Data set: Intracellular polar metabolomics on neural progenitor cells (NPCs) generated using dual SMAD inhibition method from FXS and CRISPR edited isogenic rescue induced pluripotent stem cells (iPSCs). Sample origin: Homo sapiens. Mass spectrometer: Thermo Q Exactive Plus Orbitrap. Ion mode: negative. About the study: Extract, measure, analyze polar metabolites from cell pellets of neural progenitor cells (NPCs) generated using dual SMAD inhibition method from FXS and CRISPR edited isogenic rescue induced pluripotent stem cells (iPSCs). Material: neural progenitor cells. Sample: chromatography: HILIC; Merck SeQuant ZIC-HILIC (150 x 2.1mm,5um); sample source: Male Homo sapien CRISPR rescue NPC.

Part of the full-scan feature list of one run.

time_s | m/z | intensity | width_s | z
567 | 219.978 | 1.6e5 | 14 | -
567 | 357.922 | 1.5e5 | 5 | -
567 | 279.945 | 1.4e5 | 5 | -
567 | 148.990 | 1.2e5 | 7 | -
567 | 143.070 | 8.3e4 | 62 | -
567 | 211.073 | 7.6e4 | 10 | -
567 | 422.088 | 7.5e4 | 5 | -
567 | 254.928 | 6.7e4 | 3 | -
567 | 330.902 | 6.0e5 | 4 | 1
567 | 294.881 | 4.0e5 | 4 | -
567 | 297.956 | 3.9e5 | 6 | -
567 | 390.869 | 3.1e5 | 4 | 1
567 | 372.858 | 2.5e5 | 5 | 1
567 | 235.913 | 2.2e5 | 5 | 1
567 | 236.988 | 2.1e5 | 5 | -
567 | 253.924 | 1.6e5 | 4 | -
567 | 348.912 | 1.2e5 | 6 | -
567 | 236.910 | 1.2e5 | 5 | -
567 | 314.888 | 1.2e5 | 3 | -
567 | 254.921 | 1.0e5 | 6 | -
567 | 284.947 | 7.7e4 | 4 | -
567 | 337.000 | 7.1e4 | 6 | -
567 | 295.880 | 6.7e4 | 5 | -
568 | 606.075 | 6.5e5 | 5 | -
568 | 103.002 | 5.7e5 | 13 | -
568 | 175.946 | 1.6e5 | 7 | -
568 | 148.014 | 9.6e4 | 47 | -
568 | 386.956 | 7.7e4 | 3 | -
568 | 246.062 | 6.7e4 | 6 | -
568 | 140.016 | 6.6e4 | 9 | -
568 | 235.991 | 6.6e4 | 5 | -
569 | 374.847 | 3.9e5 | 6 | 1
569 | 296.869 | 3.6e5 | 6 | -
569 | 377.922 | 1.3e5 | 5 | -
569 | 330.953 | 1.1e5 | 4 | -
569 | 434.813 | 9.2e4 | 6 | 1
569 | 316.877 | 7.6e4 | 5 | -
570 | 163.024 | 1.9e5 | 22 | -
570 | 133.007 | 1.9e5 | 6 | -
570 | 166.017 | 1.5e5 | 72 | -
570 | 392.857 | 1.5e5 | 5 | 1
570 | 326.989 | 1.4e5 | 5 | -
570 | 315.879 | 1.2e5 | 6 | 1
570 | 176.943 | 1.2e5 | 7 | -
570 | 316.954 | 6.9e4 | 6 | -
571 | 133.050 | 6.0e5 | 69 | -
571 | 93.008 | 5.2e5 | 16 | -
571 | 119.024 | 2.9e5 | 19 | -
571 | 210.078 | 2.4e5 | 9 | -
571 | 116.024 | 2.3e5 | 19 | -
571 | 201.077 | 2.0e5 | 11 | -
571 | 183.067 | 1.5e5 | 16 | -
571 | 132.019 | 1.4e5 | 6 | -
571 | 158.035 | 1.2e5 | 10 | -
571 | 174.066 | 1.2e5 | 9 | -
571 | 133.059 | 1.2e5 | 17 | -
571 | 212.094 | 1.0e5 | 17 | -
571 | 204.088 | 1.0e5 | 10 | -
571 | 203.093 | 9.7e4 | 17 | -
571 | 158.071 | 9.7e4 | 7 | -
571 | 166.061 | 9.5e4 | 6 | -
571 | 147.055 | 7.6e4 | 13 | -
571 | 257.115 | 6.7e4 | 7 | -
571 | 153.030 | 6.5e4 | 6 | -
573 | 96.976 | 4.9e5 | 9 | -
573 | 272.948 | 2.6e5 | 26 | -
573 | 357.000 | 1.3e5 | 17 | 1
573 | 163.049 | 7.6e4 | 19 | -
574 | 72.992 | 3.7e5 | 9 | -
574 | 129.031 | 3.4e5 | 23 | -
574 | 308.058 | 9.6e4 | 32 | -
574 | 457.888 | 8.7e4 | 18 | -
574 | 78.980 | 7.4e4 | 19 | -
574 | 78.961 | 7.2e4 | 6 | -
576 | 133.018 | 6.3e5 | 13 | -
576 | 132.997 | 1.8e5 | 6 | -
576 | 238.977 | 1.5e5 | 11 | -
576 | 178.939 | 9.2e4 | 24 | -
576 | 180.033 | 7.8e4 | 22 | -
576 | 110.043 | 7.3e4 | 11 | -
576 | 117.054 | 6.8e4 | 11 | -
576 | 91.039 | 6.6e4 | 6 | -
577 | 158.924 | 5.8e5 | 26 | -
577 | 189.003 | 2.6e5 | 14 | -
577 | 210.007 | 2.5e5 | 14 | -
577 | 152.926 | 1.6e5 | 43 | -
577 | 118.950 | 1.3e5 | 46 | -
577 | 92.974 | 9.8e4 | 90 | -
577 | 266.968 | 8.9e4 | 4 | -
577 | 154.086 | 8.5e4 | 42 | -
577 | 221.060 | 4.9e5 | 11 | 1
577 | 480.982 | 2.6e5 | 16 | 1
577 | 275.022 | 2.0e5 | 7 | 1
577 | 386.970 | 1.7e5 | 10 | 1
578 | 292.924 | 6.8e5 | 22 | -
578 | 414.846 | 5.8e5 | 20 | -
578 | 182.996 | 2.2e5 | 24 | -
578 | 308.992 | 1.8e5 | 10 | 1
578 | 176.057 | 1.5e5 | 16 | -
578 | 95.013 | 1.5e5 | 46 | -
